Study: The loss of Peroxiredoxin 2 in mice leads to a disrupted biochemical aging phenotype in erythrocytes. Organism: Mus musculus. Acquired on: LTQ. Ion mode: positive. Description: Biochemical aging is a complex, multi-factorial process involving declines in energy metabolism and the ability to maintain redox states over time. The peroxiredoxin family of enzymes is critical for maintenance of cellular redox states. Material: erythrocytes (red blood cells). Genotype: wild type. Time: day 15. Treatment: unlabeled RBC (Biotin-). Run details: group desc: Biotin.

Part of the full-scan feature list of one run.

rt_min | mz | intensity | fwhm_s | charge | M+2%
5.14 | 572.3 | 1.5e4 | 5 | - | -
5.14 | 775.8 | 1.4e4 | 4 | - | -
5.14 | 593.5 | 1.3e4 | 5 | - | -
5.14 | 551.1 | 1.2e4 | 6 | - | -
5.14 | 527.1 | 1.1e4 | 3 | - | -
5.14 | 730.4 | 9.6e3 | 5 | - | -
5.15 | 387.3 | 5.9e4 | 3 | - | -
5.15 | 409.3 | 5.4e4 | 2 | - | -
5.15 | 258.1 | 4.9e4 | 3 | - | -
5.15 | 306.1 | 3.8e4 | 3 | - | -
5.15 | 221.2 | 3.8e4 | 2 | - | -
5.15 | 323.3 | 3.6e4 | 18 | - | -
5.15 | 307.1 | 3.0e4 | 8 | - | -
5.15 | 464.1 | 2.7e4 | 2 | - | -
5.15 | 430.6 | 2.7e4 | 2 | - | -
5.15 | 760.4 | 2.1e4 | 3 | - | -
5.15 | 339.0 | 2.1e4 | 3 | - | -
5.15 | 574.4 | 1.6e4 | 3 | - | -
5.15 | 680.7 | 1.6e4 | 2 | - | -
5.15 | 374.2 | 1.4e4 | 14 | - | -
5.15 | 406.2 | 1.3e4 | 4 | - | -
5.15 | 508.3 | 1.2e4 | 7 | - | -
5.15 | 609.7 | 1.2e4 | 2 | - | -
5.15 | 618.3 | 9.1e3 | 5 | - | -
5.15 | 668.8 | 4.5e4 | 2 | - | -
5.15 | 364.0 | 4.2e4 | 3 | - | -
5.15 | 165.0 | 4.2e4 | 97 | - | -
5.15 | 412.5 | 4.1e4 | 3 | - | -
5.15 | 331.1 | 3.8e4 | 3 | - | -
5.15 | 772.5 | 2.4e4 | 3 | 1 | -
5.15 | 678.0 | 2.0e4 | 3 | - | -
5.15 | 481.8 | 1.9e4 | 2 | - | -
5.15 | 536.2 | 1.9e4 | 4 | - | -
5.15 | 748.0 | 1.6e4 | 2 | - | -
5.15 | 657.3 | 1.5e4 | 5 | - | -
5.15 | 503.5 | 1.4e4 | 5 | - | -
5.15 | 716.3 | 1.4e4 | 7 | - | -
5.15 | 521.4 | 1.4e4 | 3 | - | -
5.15 | 696.5 | 1.2e4 | 4 | - | -
5.15 | 589.0 | 1.0e4 | 3 | - | -
